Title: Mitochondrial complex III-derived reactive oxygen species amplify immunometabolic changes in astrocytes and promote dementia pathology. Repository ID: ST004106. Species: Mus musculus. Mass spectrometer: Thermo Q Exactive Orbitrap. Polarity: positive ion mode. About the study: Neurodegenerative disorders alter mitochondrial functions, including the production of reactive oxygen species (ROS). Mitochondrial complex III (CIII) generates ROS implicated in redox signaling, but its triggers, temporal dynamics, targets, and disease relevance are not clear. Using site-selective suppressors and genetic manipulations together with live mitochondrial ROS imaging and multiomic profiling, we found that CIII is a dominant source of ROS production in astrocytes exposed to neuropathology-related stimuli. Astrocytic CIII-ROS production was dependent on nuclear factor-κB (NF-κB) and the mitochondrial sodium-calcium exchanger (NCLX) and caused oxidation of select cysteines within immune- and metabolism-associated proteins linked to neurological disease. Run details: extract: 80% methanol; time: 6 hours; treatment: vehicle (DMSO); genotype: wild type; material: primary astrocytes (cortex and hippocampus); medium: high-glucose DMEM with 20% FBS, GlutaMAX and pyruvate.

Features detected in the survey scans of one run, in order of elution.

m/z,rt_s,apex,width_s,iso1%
89.841,107,3.0e5,11,-
772.582,107,2.6e5,11,55
856.582,107,2.6e5,11,67
764.520,107,2.2e5,13,48
463.129,107,2.1e5,16,35
371.100,107,2.1e5,13,33
740.520,107,1.9e5,12,54
87.062,107,1.5e5,11,-
89.953,107,1.5e5,11,-
86.949,107,1.2e5,11,-
716.520,107,1.2e5,10,-
89.840,107,1.2e5,11,-
718.572,107,1.1e5,12,-
716.556,107,1.1e5,11,52
297.082,107,1.1e5,11,-
746.603,107,1.1e5,13,52
89.617,107,1.0e5,8,-
882.597,107,9.8e4,11,-
820.617,107,8.3e4,12,-
776.555,107,7.3e4,12,72
726.539,107,7.1e4,10,-
89.951,107,5.8e4,10,-
84.395,107,5.4e4,10,-
244.190,107,4.9e4,23,-
605.455,107,4.9e4,12,-
87.174,107,4.5e4,7,-
768.587,108,3.7e5,11,36
84.508,108,3.5e5,12,-
792.587,108,3.2e5,11,58
81.393,108,2.9e5,12,-
790.535,108,2.5e5,11,51
720.552,108,2.2e5,12,58
724.524,108,2.0e5,12,41
748.524,108,1.6e5,11,41
84.284,108,1.5e5,11,-
774.540,108,1.5e5,12,52
84.619,108,1.4e5,11,-
389.111,108,1.4e5,13,-
84.506,108,1.3e5,12,-
81.505,108,1.2e5,11,-
